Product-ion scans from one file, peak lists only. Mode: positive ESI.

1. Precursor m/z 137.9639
m/z: 52.9474, int: 32; m/z: 63.9263, int: 130; m/z: 68.0486, int: 206; m/z: 68.0718, int: 20;
m/z: 77.9430, int: 52; m/z: 81.9368, int: 999; m/z: 92.0577, int: 314; m/z: 96.8945, int: 134;
m/z: 133.8624, int: 17

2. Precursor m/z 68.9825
m/z: 41.0397, int: 999; m/z: 42.0338, int: 148

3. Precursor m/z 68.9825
m/z: 41.0387, int: 999; m/z: 41.0669, int: 17; m/z: 42.0340, int: 94; m/z: 53.9384, int: 94

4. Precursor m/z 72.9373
m/z: 41.0264, int: 28; m/z: 42.0349, int: 25; m/z: 44.0512, int: 47; m/z: 44.9914, int: 66;
m/z: 45.0345, int: 141; m/z: 52.0309, int: 25; m/z: 55.9349, int: 873; m/z: 55.9892, int: 10;
m/z: 56.0669, int: 13; m/z: 57.0536, int: 33; m/z: 72.9372, int: 999

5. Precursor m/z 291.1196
m/z: 67.0547, int: 323; m/z: 68.9414, int: 202; m/z: 71.0293, int: 285; m/z: 83.0507, int: 643;
m/z: 121.0260, int: 793; m/z: 146.9878, int: 448; m/z: 157.8921, int: 360; m/z: 158.1033, int: 194;
m/z: 163.0559, int: 498; m/z: 164.8730, int: 999; m/z: 175.8603, int: 513; m/z: 182.9012, int: 287;
m/z: 188.8557, int: 263; m/z: 188.9624, int: 759; m/z: 199.0751, int: 251; m/z: 200.8401, int: 193;
m/z: 201.9070, int: 320; m/z: 213.0520, int: 289; m/z: 213.9277, int: 285; m/z: 232.9117, int: 264;
m/z: 240.8793, int: 363; m/z: 276.1509, int: 338

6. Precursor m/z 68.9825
m/z: 42.0335, int: 999; m/z: 49.0804, int: 151; m/z: 52.9406, int: 532; m/z: 52.9628, int: 32

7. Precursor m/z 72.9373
m/z: 42.0339, int: 30; m/z: 43.0373, int: 9; m/z: 44.0497, int: 75; m/z: 44.9935, int: 25;
m/z: 45.0343, int: 144; m/z: 55.0558, int: 6; m/z: 55.9347, int: 594; m/z: 56.9639, int: 23;
m/z: 72.9371, int: 999

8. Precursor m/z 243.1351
m/z: 88.9778, int: 304; m/z: 96.9366, int: 884; m/z: 96.9580, int: 139; m/z: 117.0699, int: 425;
m/z: 117.0993, int: 41; m/z: 125.8769, int: 232; m/z: 166.8754, int: 341; m/z: 167.8598, int: 450;
m/z: 168.8673, int: 715; m/z: 168.9255, int: 477; m/z: 170.9256, int: 92; m/z: 182.8640, int: 220;
m/z: 198.8571, int: 396; m/z: 215.0820, int: 486; m/z: 215.1516, int: 18; m/z: 225.0166, int: 415;
m/z: 225.0521, int: 29; m/z: 226.0753, int: 183; m/z: 243.1312, int: 999

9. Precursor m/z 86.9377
m/z: 40.9711, int: 572; m/z: 42.9661, int: 564; m/z: 43.0186, int: 999; m/z: 43.0409, int: 255;
m/z: 43.0559, int: 47; m/z: 53.9391, int: 91; m/z: 55.0455, int: 38; m/z: 55.9368, int: 346;
m/z: 56.9424, int: 272; m/z: 57.9334, int: 82; m/z: 69.9335, int: 644; m/z: 69.9701, int: 15;
m/z: 70.9419, int: 470; m/z: 86.9363, int: 252

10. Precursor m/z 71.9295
m/z: 42.0337, int: 303; m/z: 44.0500, int: 999; m/z: 44.3550, int: 41; m/z: 55.0545, int: 117;
m/z: 55.0696, int: 15; m/z: 55.9347, int: 582; m/z: 55.9570, int: 95; m/z: 56.0487, int: 89;
m/z: 71.9272, int: 134

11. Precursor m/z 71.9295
m/z: 40.0480, int: 33; m/z: 42.0333, int: 155; m/z: 44.0502, int: 999; m/z: 55.0532, int: 34;
m/z: 55.9343, int: 137; m/z: 55.9572, int: 293; m/z: 56.0503, int: 223; m/z: 56.0710, int: 18;
m/z: 57.0578, int: 100; m/z: 70.0642, int: 72; m/z: 71.9290, int: 207

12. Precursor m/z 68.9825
m/z: 40.9889, int: 124; m/z: 41.0393, int: 999; m/z: 42.3582, int: 21

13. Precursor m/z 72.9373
m/z: 43.0191, int: 10; m/z: 44.0501, int: 42; m/z: 45.0340, int: 118; m/z: 55.9349, int: 624;
m/z: 55.9623, int: 11; m/z: 56.0149, int: 8; m/z: 72.9372, int: 999

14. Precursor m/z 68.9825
m/z: 41.0385, int: 999; m/z: 42.0335, int: 981; m/z: 48.3462, int: 596

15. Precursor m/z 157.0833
m/z: 50.9544, int: 68; m/z: 51.9403, int: 171; m/z: 52.9488, int: 999; m/z: 52.9824, int: 14;
m/z: 55.0541, int: 205; m/z: 56.9420, int: 135; m/z: 56.9668, int: 77; m/z: 67.9361, int: 149;
m/z: 68.9414, int: 107; m/z: 83.9296, int: 121; m/z: 94.9424, int: 49; m/z: 96.9376, int: 474;
m/z: 97.9462, int: 154; m/z: 100.9319, int: 88; m/z: 108.9507, int: 93; m/z: 110.9907, int: 143;
m/z: 116.9042, int: 39; m/z: 141.0680, int: 81; m/z: 142.0759, int: 202

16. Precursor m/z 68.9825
m/z: 41.2831, int: 379; m/z: 42.0331, int: 884; m/z: 51.0220, int: 990; m/z: 52.9401, int: 999;
m/z: 53.0367, int: 330

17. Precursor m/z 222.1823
m/z: 55.9337, int: 211; m/z: 55.9417, int: 118; m/z: 57.0683, int: 288; m/z: 58.0757, int: 250;
m/z: 59.0733, int: 999; m/z: 113.9082, int: 901; m/z: 113.9297, int: 136; m/z: 116.9322, int: 536;
m/z: 119.0443, int: 442; m/z: 120.9540, int: 86; m/z: 122.0539, int: 776; m/z: 132.8634, int: 275;
m/z: 135.1126, int: 133; m/z: 146.9532, int: 278; m/z: 148.9215, int: 185; m/z: 149.9045, int: 364;
m/z: 162.9044, int: 976; m/z: 177.1351, int: 680; m/z: 177.9537, int: 250; m/z: 177.9779, int: 40;
m/z: 179.0655, int: 422

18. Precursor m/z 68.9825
m/z: 41.0393, int: 999

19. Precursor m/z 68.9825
m/z: 41.0384, int: 999; m/z: 42.0347, int: 801; m/z: 42.0577, int: 26; m/z: 65.0378, int: 691

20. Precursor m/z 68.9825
m/z: 41.0018, int: 759; m/z: 41.0396, int: 999; m/z: 68.9786, int: 273

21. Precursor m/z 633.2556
m/z: 104.1033, int: 16; m/z: 115.9466, int: 18; m/z: 231.1075, int: 23; m/z: 244.1107, int: 31;
m/z: 253.1341, int: 27; m/z: 288.1449, int: 15; m/z: 289.1168, int: 15; m/z: 295.1045, int: 19;
m/z: 299.1386, int: 283; m/z: 301.1165, int: 21; m/z: 303.1263, int: 24; m/z: 311.1349, int: 17;
m/z: 319.1070, int: 15; m/z: 327.1286, int: 18; m/z: 427.1463, int: 49; m/z: 429.1646, int: 91;
m/z: 430.1563, int: 26; m/z: 456.2993, int: 21; m/z: 515.2276, int: 27; m/z: 584.9778, int: 21;
m/z: 587.1777, int: 31; m/z: 633.2537, int: 999

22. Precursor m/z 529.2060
m/z: 115.9579, int: 57; m/z: 126.9464, int: 49; m/z: 175.0940, int: 35; m/z: 199.0261, int: 21;
m/z: 211.1286, int: 56; m/z: 262.9128, int: 44; m/z: 281.0736, int: 37; m/z: 290.1251, int: 50;
m/z: 301.2493, int: 54; m/z: 309.1392, int: 21; m/z: 353.1722, int: 176; m/z: 353.9607, int: 15;
m/z: 399.8106, int: 15; m/z: 417.1176, int: 32; m/z: 450.7674, int: 22; m/z: 481.7137, int: 14;
m/z: 482.8294, int: 9; m/z: 485.1797, int: 13; m/z: 487.9931, int: 23; m/z: 488.9692, int: 13;
m/z: 510.8087, int: 24; m/z: 529.2025, int: 999

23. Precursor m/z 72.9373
m/z: 41.0379, int: 17; m/z: 45.0340, int: 105; m/z: 55.9346, int: 778; m/z: 72.9372, int: 999

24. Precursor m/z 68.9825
m/z: 41.0022, int: 57; m/z: 41.0201, int: 163; m/z: 41.1970, int: 127; m/z: 42.0340, int: 999

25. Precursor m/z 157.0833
m/z: 41.0386, int: 146; m/z: 51.9402, int: 102; m/z: 52.9482, int: 724; m/z: 56.9411, int: 51;
m/z: 56.9639, int: 116; m/z: 57.0317, int: 43; m/z: 58.0675, int: 20; m/z: 66.9837, int: 134;
m/z: 70.9584, int: 173; m/z: 73.0406, int: 22; m/z: 75.0269, int: 186; m/z: 84.9390, int: 64;
m/z: 88.0240, int: 109; m/z: 96.9370, int: 999; m/z: 97.0647, int: 340; m/z: 97.0953, int: 32;
m/z: 97.9349, int: 123; m/z: 98.9735, int: 68; m/z: 108.9520, int: 240; m/z: 130.0637, int: 27;
m/z: 139.8858, int: 43; m/z: 142.0772, int: 282

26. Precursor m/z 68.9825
m/z: 40.4942, int: 952; m/z: 41.0380, int: 890; m/z: 42.0349, int: 999; m/z: 42.0584, int: 69

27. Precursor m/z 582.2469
m/z: 110.0686, int: 29; m/z: 209.1026, int: 35; m/z: 226.1116, int: 39; m/z: 239.1107, int: 31;
m/z: 284.1145, int: 28; m/z: 286.1377, int: 32; m/z: 297.1229, int: 999; m/z: 299.1357, int: 103;
m/z: 306.1547, int: 32; m/z: 312.1407, int: 44; m/z: 450.1964, int: 31; m/z: 463.2034, int: 34;
m/z: 476.1716, int: 27; m/z: 479.2458, int: 34; m/z: 485.2168, int: 34; m/z: 509.2229, int: 80;
m/z: 510.2606, int: 33; m/z: 523.2292, int: 34; m/z: 538.2599, int: 116; m/z: 564.2399, int: 30;
m/z: 567.2194, int: 38; m/z: 582.2420, int: 870

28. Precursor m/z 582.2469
m/z: 251.1157, int: 40; m/z: 283.1072, int: 29; m/z: 285.1163, int: 38; m/z: 286.1293, int: 49;
m/z: 287.1349, int: 35; m/z: 295.1103, int: 55; m/z: 297.1215, int: 873; m/z: 297.1846, int: 38;
m/z: 299.1359, int: 109; m/z: 304.1454, int: 34; m/z: 322.1322, int: 31; m/z: 410.1660, int: 28;
m/z: 426.1755, int: 30; m/z: 509.1326, int: 36; m/z: 509.2238, int: 40; m/z: 510.2202, int: 27;
m/z: 523.2287, int: 53; m/z: 524.2383, int: 28; m/z: 537.2464, int: 31; m/z: 538.2513, int: 66;
m/z: 567.2250, int: 33; m/z: 582.2441, int: 999

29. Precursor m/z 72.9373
m/z: 41.0382, int: 37; m/z: 43.0193, int: 57; m/z: 44.0501, int: 31; m/z: 44.9905, int: 17;
m/z: 45.0154, int: 22; m/z: 45.0337, int: 134; m/z: 55.0533, int: 28; m/z: 55.2557, int: 17;
m/z: 55.9348, int: 676; m/z: 72.9370, int: 999

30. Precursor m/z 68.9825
m/z: 42.0345, int: 999; m/z: 42.0579, int: 21

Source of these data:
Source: Homo sapiens
Mass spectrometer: 6545 Q-TOF LC/MS
Study: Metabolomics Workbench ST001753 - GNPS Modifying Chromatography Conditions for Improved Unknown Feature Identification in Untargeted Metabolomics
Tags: GNPS
MassIVE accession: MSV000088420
